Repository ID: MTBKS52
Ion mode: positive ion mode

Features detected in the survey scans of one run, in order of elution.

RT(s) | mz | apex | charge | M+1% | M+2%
980 | 536.506 | 3.9e1 | - | - | -
980 | 553.541 | 3.3e1 | - | - | -
980 | 702.660 | 3.1e1 | - | - | -
980 | 561.513 | 2.8e1 | - | - | -
980 | 556.455 | 1.6e1 | - | - | -
980 | 764.512 | 1.5e1 | - | - | -
980 | 632.610 | 5.3e1 | - | - | -
980 | 609.592 | 3.4e1 | - | - | -
980 | 484.480 | 1.7e1 | - | - | -
980 | 654.685 | 1.6e1 | - | - | -
981 | 650.648 | 4.8e1 | - | - | -
981 | 553.548 | 3.9e1 | - | - | -
981 | 600.549 | 2.9e1 | - | - | -
981 | 336.329 | 2.8e1 | - | - | -
981 | 712.672 | 2.6e1 | - | - | -
981 | 641.576 | 2.5e1 | - | - | -
981 | 380.342 | 2.0e1 | - | - | -
981 | 124.087 | 1.2e1 | - | - | -
981 | 656.612 | 3.0e1 | - | - | -
981 | 703.662 | 2.4e1 | - | - | -
981 | 102.126 | 2.2e1 | - | - | -
981 | 658.488 | 1.9e1 | - | - | -
982 | 619.595 | 3.9e1 | - | - | -
982 | 642.586 | 3.4e1 | - | - | -
982 | 105.958 | 1.8e1 | - | - | -
982 | 554.552 | 4.9e1 | - | - | -
982 | 607.602 | 4.3e1 | - | - | -
982 | 534.497 | 3.7e1 | - | - | -
982 | 651.656 | 3.1e1 | - | - | -
982 | 700.651 | 2.9e1 | - | - | -
982 | 583.595 | 2.4e1 | - | - | -
982 | 509.473 | 2.3e1 | - | - | -
982 | 145.955 | 1.3e1 | - | - | -
983 | 690.678 | 4.7e1 | - | - | -
983 | 574.529 | 4.5e1 | - | - | -
983 | 540.542 | 4.4e1 | - | - | -
983 | 526.519 | 4.3e1 | - | - | -
983 | 654.608 | 4.2e1 | - | - | -
983 | 401.286 | 3.0e1 | - | - | -
983 | 584.601 | 2.6e1 | - | - | -
983 | 702.677 | 2.5e1 | - | - | -
983 | 529.437 | 1.7e1 | - | - | -
983 | 701.619 | 1.4e1 | - | - | -
983 | 605.566 | 4.8e1 | - | - | -
983 | 601.532 | 3.6e1 | - | - | -
983 | 626.628 | 3.5e1 | - | - | -
983 | 143.962 | 2.4e1 | - | - | -
983 | 182.967 | 2.0e1 | - | - | -
983 | 707.739 | 1.4e1 | - | - | -
983 | 331.196 | 1.2e1 | - | - | -
984 | 621.600 | 5.2e1 | - | - | -
984 | 602.559 | 4.4e1 | - | - | -
984 | 553.528 | 3.6e1 | - | - | -
984 | 551.527 | 3.5e1 | - | - | -
984 | 521.478 | 2.1e1 | - | - | -
984 | 170.097 | 1.6e1 | - | - | -
984 | 146.982 | 4.7e1 | - | - | -
984 | 413.265 | 2.7e1 | - | - | -
984 | 217.107 | 2.6e1 | - | - | -
984 | 102.130 | 2.0e1 | - | - | -
984 | 511.496 | 1.7e1 | - | - | -
984 | 730.687 | 1.6e1 | - | - | -
985 | 676.666 | 4.2e1 | - | - | -
985 | 631.577 | 3.9e1 | - | - | -
985 | 357.258 | 3.8e1 | - | - | -
985 | 656.591 | 3.1e1 | - | - | -
985 | 671.604 | 1.8e1 | - | - | -
985 | 500.519 | 1.4e1 | - | - | -
985 | 628.571 | 4.1e1 | - | - | -
985 | 575.520 | 3.0e1 | - | - | -
985 | 704.699 | 2.8e1 | - | - | -
985 | 547.501 | 2.4e1 | - | - | -
985 | 112.086 | 2.2e1 | - | - | -
985 | 485.369 | 2.1e1 | - | - | -
985 | 718.708 | 1.9e1 | - | - | -
986 | 406.327 | 4.6e1 | - | - | -
986 | 629.566 | 3.8e1 | - | - | -
986 | 635.613 | 3.7e1 | - | - | -
986 | 714.675 | 3.0e1 | - | - | -
986 | 184.984 | 2.9e1 | - | - | -
986 | 487.359 | 2.5e1 | - | - | -
986 | 927.208 | 1.8e1 | - | - | -
986 | 438.387 | 1.6e1 | - | - | -
986 | 715.189 | 1.1e1 | - | - | -
986 | 567.558 | 4.3e1 | - | - | -
986 | 441.336 | 2.6e1 | - | - | -
986 | 529.418 | 1.5e1 | - | - | -
986 | 245.881 | 1.1e1 | - | - | -
986 | 481.443 | 1.1e1 | - | - | -
987 | 217.110 | 2.3e1 | - | - | -
987 | 832.622 | 2.1e1 | - | - | -
987 | 471.356 | 1.2e1 | - | - | -
987 | 704.548 | 1.2e1 | - | - | -
987 | 643.590 | 2.6e1 | - | - | -
987 | 532.478 | 2.1e1 | - | - | -
988 | 609.597 | 5.2e1 | - | - | -
988 | 619.588 | 4.7e1 | - | - | -
988 | 591.560 | 4.4e1 | - | - | -
988 | 577.549 | 3.6e1 | - | - | -
988 | 528.532 | 2.3e1 | - | - | -
988 | 498.502 | 2.1e1 | - | - | -
988 | 618.584 | 5.4e1 | - | - | -
988 | 602.548 | 4.6e1 | - | - | -
988 | 182.191 | 4.4e1 | - | - | -
988 | 623.627 | 4.3e1 | - | - | -
988 | 649.633 | 3.2e1 | - | - | -
988 | 666.668 | 3.2e1 | - | - | -
988 | 569.574 | 2.9e1 | - | - | -
988 | 391.285 | 2.4e1 | - | - | -
988 | 571.474 | 1.9e1 | - | - | -
988 | 452.404 | 1.7e1 | - | - | -
988 | 186.979 | 1.5e1 | - | - | -
988 | 466.416 | 1.3e1 | - | - | -
988 | 129.991 | 1.1e1 | - | - | -
989 | 538.528 | 5.2e1 | - | - | -
989 | 572.504 | 3.4e1 | - | - | -
989 | 700.643 | 2.9e1 | - | - | -
989 | 794.555 | 1.6e1 | - | - | -
989 | 501.366 | 1.2e1 | - | - | -
989 | 631.580 | 4.3e1 | - | - | -
989 | 633.603 | 4.2e1 | - | - | -
989 | 635.621 | 3.9e1 | - | - | -
989 | 534.497 | 2.8e1 | - | - | -
989 | 102.130 | 2.6e1 | - | - | -
989 | 415.295 | 1.4e1 | - | - | -
990 | 588.546 | 4.1e1 | - | - | -
990 | 103.957 | 3.4e1 | - | - | -
990 | 558.496 | 2.0e1 | - | - | -
990 | 491.432 | 2.0e1 | - | - | -
990 | 171.151 | 1.4e1 | - | - | -
990 | 676.656 | 4.8e1 | - | - | -
990 | 589.536 | 4.4e1 | - | - | -
990 | 664.662 | 4.3e1 | - | - | -
990 | 703.687 | 1.7e1 | - | - | -
991 | 548.511 | 4.7e1 | - | - | -
991 | 650.654 | 4.4e1 | - | - | -
991 | 401.288 | 3.7e1 | 1 | 27 | -
991 | 563.530 | 3.3e1 | - | - | -
991 | 643.577 | 2.9e1 | - | - | -
991 | 522.488 | 2.8e1 | - | - | -
991 | 539.529 | 2.4e1 | - | - | -
991 | 143.959 | 2.1e1 | - | - | -
991 | 639.552 | 1.8e1 | - | - | -
991 | 662.637 | 4.9e1 | - | - | -
991 | 664.648 | 4.5e1 | - | - | -
991 | 647.614 | 4.0e1 | - | - | -
991 | 716.696 | 2.5e1 | - | - | -
991 | 124.086 | 1.5e1 | - | - | -
992 | 658.617 | 4.1e1 | - | - | -
992 | 621.593 | 3.5e1 | - | - | -
992 | 684.618 | 3.1e1 | - | - | -
992 | 661.628 | 2.8e1 | - | - | -
992 | 364.337 | 1.3e1 | - | - | -
992 | 357.264 | 3.6e1 | - | - | -
992 | 575.531 | 3.3e1 | - | - | -
992 | 670.613 | 3.0e1 | - | - | -
992 | 473.360 | 2.0e1 | - | - | -
992 | 660.467 | 1.0e1 | - | - | -
993 | 593.584 | 3.7e1 | - | - | -
993 | 619.586 | 3.5e1 | - | - | -
993 | 445.303 | 2.7e1 | - | - | -
993 | 112.084 | 1.8e1 | - | - | -
993 | 557.451 | 1.7e1 | - | - | -
993 | 694.618 | 2.9e1 | - | - | -
993 | 380.342 | 1.7e1 | - | - | -
993 | 250.178 | 1.3e1 | - | - | -
994 | 624.627 | 5.2e1 | - | - | -
994 | 656.569 | 4.9e1 | - | - | -
994 | 553.546 | 4.4e1 | - | - | -
994 | 617.568 | 3.8e1 | - | - | -
994 | 642.594 | 3.5e1 | - | - | -
994 | 555.559 | 2.0e1 | - | - | -
994 | 708.508 | 1.8e1 | - | - | -
994 | 579.557 | 4.1e1 | - | - | -
994 | 615.559 | 3.6e1 | - | - | -
994 | 740.704 | 1.5e1 | - | - | -
994 | 129.985 | 1.3e1 | - | - | -
995 | 631.577 | 4.6e1 | - | - | -
995 | 637.631 | 3.4e1 | - | - | -
995 | 613.536 | 3.1e1 | - | - | -
995 | 627.543 | 2.3e1 | - | - | -
995 | 671.604 | 2.3e1 | - | - | -
995 | 587.518 | 3.5e1 | - | - | -
996 | 662.648 | 4.9e1 | - | - | -
996 | 540.534 | 4.3e1 | - | - | -
996 | 559.497 | 2.8e1 | - | - | -
996 | 527.521 | 2.2e1 | - | - | -
996 | 526.426 | 2.0e1 | - | - | -
996 | 407.317 | 1.4e1 | - | - | -
996 | 927.230 | 1.2e1 | - | - | -
996 | 674.650 | 3.5e1 | - | - | -
996 | 670.604 | 2.8e1 | - | - | -
996 | 103.955 | 2.8e1 | - | - | -
996 | 506.465 | 2.0e1 | - | - | -
996 | 436.370 | 1.5e1 | - | - | -
997 | 146.982 | 4.1e1 | - | - | -
997 | 693.723 | 2.3e1 | - | - | -
997 | 424.355 | 2.1e1 | - | - | -
997 | 355.287 | 1.4e1 | - | - | -
998 | 538.519 | 5.0e1 | - | - | -
998 | 610.621 | 5.0e1 | - | - | -
998 | 688.664 | 3.2e1 | - | - | -
998 | 681.656 | 2.9e1 | - | - | -
998 | 535.482 | 2.8e1 | - | - | -
998 | 687.637 | 2.1e1 | - | - | -
998 | 751.532 | 1.8e1 | - | - | -
998 | 265.958 | 1.5e1 | - | - | -
998 | 598.549 | 3.9e1 | - | - | -
998 | 679.652 | 2.4e1 | - | - | -
998 | 393.304 | 1.0e1 | - | - | -
999 | 644.581 | 4.8e1 | - | - | -
999 | 550.522 | 4.7e1 | - | - | -
999 | 600.547 | 3.0e1 | - | - | -
999 | 532.476 | 2.6e1 | - | - | -
999 | 487.370 | 2.3e1 | - | - | -
999 | 509.474 | 2.1e1 | - | - | -
999 | 639.658 | 1.8e1 | - | - | -
999 | 335.275 | 1.4e1 | - | - | -
999 | 143.958 | 1.2e1 | - | - | -
999 | 554.560 | 4.3e1 | - | - | -
999 | 553.545 | 3.0e1 | - | - | -
999 | 512.506 | 2.6e1 | - | - | -
999 | 399.309 | 2.4e1 | - | - | -
1000 | 406.326 | 4.2e1 | - | - | -
1000 | 648.633 | 5.2e1 | - | - | -
1000 | 610.606 | 5.0e1 | - | - | -
1000 | 548.505 | 4.7e1 | - | - | -
1000 | 676.666 | 4.6e1 | - | - | -
1000 | 616.570 | 4.6e1 | - | - | -
1000 | 357.259 | 4.2e1 | - | - | -
1000 | 520.486 | 2.5e1 | - | - | -
1000 | 443.329 | 2.5e1 | - | - | -
1000 | 541.544 | 1.8e1 | - | - | -
1000 | 459.330 | 1.5e1 | - | - | -
1000 | 136.026 | 1.3e1 | - | - | -
1001 | 644.598 | 4.8e1 | - | - | -
1001 | 630.561 | 4.4e1 | - | - | -
1001 | 526.530 | 3.0e1 | - | - | -
1001 | 642.591 | 3.0e1 | - | - | -
1001 | 542.556 | 2.9e1 | - | - | -
1001 | 660.638 | 3.5e1 | - | - | -
1001 | 313.233 | 2.9e1 | - | - | -
1001 | 583.575 | 2.3e1 | - | - | -
1002 | 673.635 | 2.6e1 | - | - | -
1002 | 621.425 | 1.3e1 | - | - | -
1002 | 217.106 | 2.9e1 | - | - | -
1002 | 479.409 | 1.5e1 | - | - | -
1002 | 796.544 | 8.1e0 | - | - | -
1003 | 662.648 | 4.9e1 | - | - | -
1003 | 574.526 | 3.9e1 | - | - | -
1003 | 401.291 | 3.7e1 | - | - | -
1003 | 569.580 | 2.6e1 | - | - | -
1003 | 677.670 | 2.4e1 | - | - | -
1003 | 707.486 | 1.5e1 | - | - | -
1003 | 250.180 | 1.4e1 | - | - | -
1003 | 927.230 | 1.1e1 | - | - | -
1003 | 635.610 | 4.3e1 | - | - | -
1003 | 399.301 | 2.8e1 | - | - | -
1003 | 445.321 | 2.8e1 | - | - | -
1004 | 624.630 | 5.1e1 | - | - | -
1004 | 692.691 | 3.3e1 | - | - | -
1004 | 688.670 | 2.5e1 | - | - | -
1004 | 721.567 | 2.0e1 | - | - | -
1004 | 509.491 | 1.8e1 | - | - | -
1004 | 484.497 | 1.5e1 | - | - | -
1004 | 569.460 | 1.2e1 | - | - | -
1004 | 536.512 | 4.2e1 | - | - | -
1004 | 672.625 | 3.1e1 | - | - | -
1004 | 683.624 | 1.9e1 | - | - | -
1004 | 626.188 | 1.7e1 | - | - | -
1004 | 305.156 | 1.1e1 | - | - | -
1005 | 612.181 | 4.3e1 | - | - | -
1005 | 561.504 | 3.4e1 | - | - | -
1005 | 575.515 | 2.8e1 | - | - | -
1005 | 663.658 | 2.7e1 | - | - | -
1005 | 685.632 | 2.0e1 | - | - | -
1005 | 129.991 | 1.6e1 | - | - | -
1005 | 695.715 | 1.1e1 | - | - | -
1005 | 650.640 | 4.9e1 | - | - | -
1005 | 588.532 | 4.4e1 | - | - | -
1005 | 647.605 | 4.2e1 | - | - | -
1005 | 581.572 | 3.9e1 | - | - | -
1005 | 534.490 | 3.6e1 | - | - | -
1005 | 563.527 | 2.9e1 | - | - | -
1005 | 698.649 | 2.9e1 | - | - | -
1005 | 489.339 | 2.6e1 | - | - | -
1005 | 520.478 | 2.0e1 | - | - | -
1005 | 438.377 | 1.8e1 | - | - | -
1005 | 726.682 | 1.5e1 | - | - | -
1005 | 733.756 | 8.1e0 | - | - | -
1006 | 678.661 | 4.5e1 | - | - | -
1006 | 652.657 | 4.2e1 | - | - | -
1006 | 686.636 | 3.6e1 | - | - | -
1006 | 624.202 | 2.9e1 | - | - | -
1006 | 522.497 | 3.5e1 | - | - | -
1006 | 537.500 | 3.0e1 | - | - | -
1006 | 611.616 | 2.9e1 | - | - | -
1006 | 532.482 | 2.4e1 | - | - | -
1006 | 597.598 | 2.3e1 | - | - | -
1006 | 693.642 | 2.1e1 | - | - | -
1006 | 105.957 | 1.4e1 | - | - | -
1007 | 621.606 | 4.6e1 | - | - | -
1007 | 548.505 | 4.1e1 | - | - | -
1007 | 591.548 | 3.8e1 | - | - | -
1007 | 146.986 | 3.8e1 | - | - | -
1007 | 593.567 | 5.0e1 | - | - | -
1007 | 674.639 | 4.9e1 | - | - | -
1007 | 338.346 | 3.9e1 | - | - | -
1007 | 558.500 | 1.9e1 | - | - | -
1007 | 506.469 | 1.7e1 | - | - | -
1007 | 408.363 | 1.6e1 | - | - | -
1008 | 538.529 | 5.0e1 | 1 | 47 | -
1008 | 565.537 | 4.9e1 | - | - | -
1008 | 609.598 | 4.8e1 | - | - | -
1008 | 560.516 | 2.9e1 | - | - | -
1008 | 627.544 | 2.9e1 | - | - | -
1008 | 575.499 | 2.6e1 | - | - | -
1008 | 525.504 | 2.3e1 | - | - | -
1008 | 102.092 | 1.7e1 | - | - | -
1008 | 672.617 | 3.2e1 | - | - | -
1008 | 668.625 | 3.0e1 | - | - | -
1008 | 677.654 | 2.7e1 | - | - | -
1009 | 692.676 | 4.4e1 | - | - | -
1009 | 696.648 | 3.2e1 | - | - | -
1009 | 583.602 | 1.9e1 | - | - | -
1009 | 103.961 | 1.6e1 | - | - | -
1009 | 366.332 | 1.4e1 | - | - | -
1009 | 567.556 | 4.7e1 | - | - | -
1009 | 638.643 | 4.4e1 | - | - | -
1009 | 518.452 | 2.5e1 | - | - | -
1009 | 764.538 | 2.3e1 | - | - | -
1009 | 519.460 | 1.9e1 | - | - | -
1009 | 335.274 | 1.2e1 | - | - | -
1009 | 358.262 | 1.2e1 | - | - | -
1010 | 678.676 | 3.8e1 | - | - | -
1010 | 615.553 | 3.6e1 | - | - | -
1010 | 385.292 | 3.3e1 | - | - | -
1010 | 629.574 | 3.1e1 | - | - | -
1010 | 443.335 | 2.4e1 | - | - | -
1010 | 733.707 | 2.0e1 | - | - | -
1010 | 568.568 | 5.1e1 | - | - | -
1010 | 591.559 | 4.7e1 | - | - | -
1010 | 617.567 | 4.5e1 | - | - | -
1010 | 536.506 | 3.7e1 | - | - | -
1010 | 540.537 | 3.6e1 | - | - | -
1010 | 313.234 | 3.5e1 | - | - | -
1010 | 661.624 | 3.4e1 | - | - | -
1010 | 558.476 | 2.5e1 | - | - | -
1011 | 650.636 | 5.0e1 | - | - | -
1011 | 579.561 | 4.6e1 | - | - | -
1011 | 633.602 | 4.3e1 | - | - | -
1011 | 609.605 | 4.1e1 | - | - | -
1011 | 635.625 | 3.8e1 | - | - | -
1011 | 537.519 | 3.3e1 | - | - | -
1011 | 671.600 | 2.9e1 | - | - | -
1011 | 506.452 | 1.7e1 | - | - | -
1011 | 144.982 | 5.1e1 | - | - | -
1011 | 554.556 | 4.8e1 | - | - | -
1011 | 603.549 | 4.5e1 | - | - | -
1011 | 750.539 | 2.5e1 | - | - | -
1011 | 697.636 | 1.8e1 | - | - | -
1012 | 550.519 | 5.1e1 | - | - | -
1012 | 663.472 | 4.7e1 | - | - | -
1012 | 674.658 | 3.7e1 | - | - | -
1012 | 583.590 | 2.8e1 | - | - | -
1012 | 546.492 | 2.3e1 | - | - | -
1012 | 102.090 | 2.2e1 | - | - | -
1012 | 597.488 | 1.3e1 | - | - | -
1012 | 579.550 | 5.1e1 | - | - | -
1012 | 644.601 | 4.9e1 | - | - | -
1012 | 581.567 | 4.3e1 | - | - | -
1012 | 250.179 | 2.1e1 | - | - | -
1012 | 265.968 | 1.3e1 | - | - | -
1012 | 788.616 | 1.2e1 | - | - | -
1012 | 804.554 | 1.1e1 | - | - | -
1013 | 524.512 | 3.4e1 | - | - | -
1013 | 601.534 | 3.3e1 | - | - | -
1013 | 545.470 | 3.0e1 | - | - | -
1013 | 424.366 | 2.0e1 | - | - | -
1013 | 570.600 | 1.8e1 | - | - | -
1013 | 531.367 | 1.1e1 | - | - | -
1013 | 607.585 | 4.8e1 | - | - | -
1013 | 652.659 | 4.4e1 | - | - | -
1013 | 217.103 | 3.0e1 | - | - | -
1013 | 522.504 | 3.0e1 | - | - | -
1013 | 598.487 | 2.3e1 | - | - | -
1013 | 705.516 | 1.9e1 | - | - | -
1013 | 677.502 | 1.6e1 | - | - | -
1014 | 631.583 | 5.4e1 | - | - | -
1014 | 357.261 | 4.1e1 | - | - | -
1014 | 415.289 | 3.1e1 | - | - | -
1014 | 689.656 | 2.9e1 | - | - | -
1014 | 530.456 | 1.9e1 | - | - | -
1014 | 541.428 | 1.3e1 | - | - | -
1014 | 617.576 | 4.8e1 | - | - | -
1014 | 588.549 | 4.1e1 | - | - | -
1014 | 520.482 | 2.7e1 | - | - | -
1014 | 436.346 | 1.9e1 | - | - | -
1014 | 341.254 | 1.7e1 | - | - | -
1014 | 358.249 | 1.1e1 | - | - | -
